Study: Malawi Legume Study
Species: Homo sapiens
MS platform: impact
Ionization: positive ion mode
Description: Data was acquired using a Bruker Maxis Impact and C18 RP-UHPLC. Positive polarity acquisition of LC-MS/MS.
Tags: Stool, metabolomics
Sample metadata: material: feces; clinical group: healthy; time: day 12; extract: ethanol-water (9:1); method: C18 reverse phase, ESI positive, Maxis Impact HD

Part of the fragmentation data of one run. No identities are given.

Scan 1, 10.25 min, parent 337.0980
{"mass": [135.0067, 170.9751, 200.9728, 225.1335, 266.9807, 268.9601, 270.9816, 289.2177, 335.1912],
 "y": [633, 999, 832, 733, 566, 699, 599, 733, 866]}

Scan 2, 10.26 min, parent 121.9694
{"mass": [82.0706, 121.9689],
 "y": [88, 999]}

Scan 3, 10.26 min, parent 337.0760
{"mass": [125.1033, 126.9810, 135.0048, 158.9667, 200.9651, 202.0496, 203.0694, 221.1192, 226.9601, 231.1536, 233.1522, 252.1029, 256.1360, 277.1101, 303.0880, 334.2414, 335.0018],
 "y": [448, 431, 999, 345, 345, 379, 310, 551, 568, 345, 293, 482, 327, 327, 551, 345, 482]}

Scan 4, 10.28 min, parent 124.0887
{"mass": [83.0636, 124.0904],
 "y": [26, 999]}

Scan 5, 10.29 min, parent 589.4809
{"mass": [80.9526, 90.9811, 159.9683, 163.0041, 188.9173, 216.9177, 226.9509, 306.9689, 313.2668, 315.1885, 326.8943, 352.8968, 362.9476, 420.8842, 566.3740, 587.4861, 587.5519, 589.4829],
 "y": [88, 126, 82, 185, 75, 82, 148, 75, 75, 94, 107, 242, 94, 148, 72, 138, 999, 333]}

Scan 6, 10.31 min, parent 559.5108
{"mass": [90.9821, 158.9633, 158.9801, 164.0974, 189.0249, 190.9768, 200.1401, 222.9802, 241.0542, 354.9077, 410.1494, 420.8892, 427.3203, 446.7177, 489.0093, 524.3333, 557.5084, 559.5190],
 "y": [111, 69, 56, 42, 67, 51, 46, 44, 42, 42, 49, 85, 48, 55, 49, 44, 69, 999]}

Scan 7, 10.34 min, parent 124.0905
{"mass": [83.0649, 124.0907],
 "y": [25, 999]}

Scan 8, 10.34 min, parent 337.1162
{"mass": [132.9901, 135.0051, 158.9718, 170.0165, 198.9617, 200.9514, 235.1678, 268.9959, 277.2157, 293.9931, 319.2301, 323.1034, 335.3051],
 "y": [442, 788, 673, 365, 442, 461, 442, 519, 461, 749, 346, 442, 999]}

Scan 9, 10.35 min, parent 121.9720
{"mass": [121.9705, 122.0229, 122.0656, 122.0961],
 "y": [999, 55, 104, 249]}

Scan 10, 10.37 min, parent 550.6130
{"mass": [107.9701, 139.0201, 158.9725, 226.9530, 235.1333, 270.9766, 296.3426, 298.3146, 298.3469, 393.9713, 415.2464, 419.1806, 483.0116, 493.2513, 496.5486, 547.2686, 547.3417, 548.5071],
 "y": [182, 117, 150, 155, 117, 160, 107, 192, 999, 102, 102, 123, 139, 133, 139, 102, 102, 166]}

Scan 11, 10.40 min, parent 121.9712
{"mass": [120.9674, 120.9891, 121.0924, 121.9700, 122.0480, 122.0979],
 "y": [63, 60, 63, 999, 54, 213]}

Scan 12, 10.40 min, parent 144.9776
{"mass": [121.9702, 123.9695, 131.9649],
 "y": [999, 113, 106]}

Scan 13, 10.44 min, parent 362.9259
{"mass": [90.9815, 91.9831, 158.9657, 159.9589, 159.9964, 165.9348, 171.0031, 176.9361, 198.0218, 226.9536, 227.9544, 361.0219, 361.1262, 361.1588],
 "y": [708, 21, 704, 27, 20, 20, 32, 20, 23, 999, 20, 20, 20, 47]}

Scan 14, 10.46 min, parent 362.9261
{"mass": [81.9169, 90.9816, 91.9883, 158.9672, 159.9682, 224.9482, 226.9533, 227.9595, 228.9680, 339.9509, 361.1504],
 "y": [26, 679, 30, 767, 33, 25, 999, 32, 29, 22, 36]}

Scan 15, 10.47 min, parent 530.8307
{"mass": [87.9834, 90.9817, 158.9663, 162.0535, 200.9774, 204.1227, 226.9533, 227.9577, 256.9132, 326.9463, 352.7823, 362.9240, 398.0301, 441.3268, 483.1037, 527.5710, 529.2498, 530.8318],
 "y": [44, 222, 279, 36, 38, 41, 999, 90, 44, 50, 42, 85, 47, 41, 38, 39, 41, 55]}

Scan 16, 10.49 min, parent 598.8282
{"mass": [90.9822, 158.9654, 226.9525, 227.0541, 227.9627, 261.0569, 261.0902, 286.8333, 294.9356, 362.9279, 363.0078, 395.0977, 415.8831, 430.8974, 461.1985, 462.9775, 596.4643, 596.5258],
 "y": [133, 232, 999, 59, 53, 47, 69, 55, 100, 255, 71, 55, 63, 141, 47, 51, 61, 73]}

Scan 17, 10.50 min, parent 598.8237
{"mass": [90.9816, 111.1193, 124.0929, 158.9663, 197.0829, 208.9905, 226.9524, 228.9589, 294.9290, 296.9769, 359.9319, 362.9286, 388.8442, 430.9113, 435.0135, 462.9600, 532.3667, 597.2698],
 "y": [149, 39, 47, 195, 39, 36, 999, 84, 102, 43, 36, 236, 50, 155, 36, 40, 37, 48]}
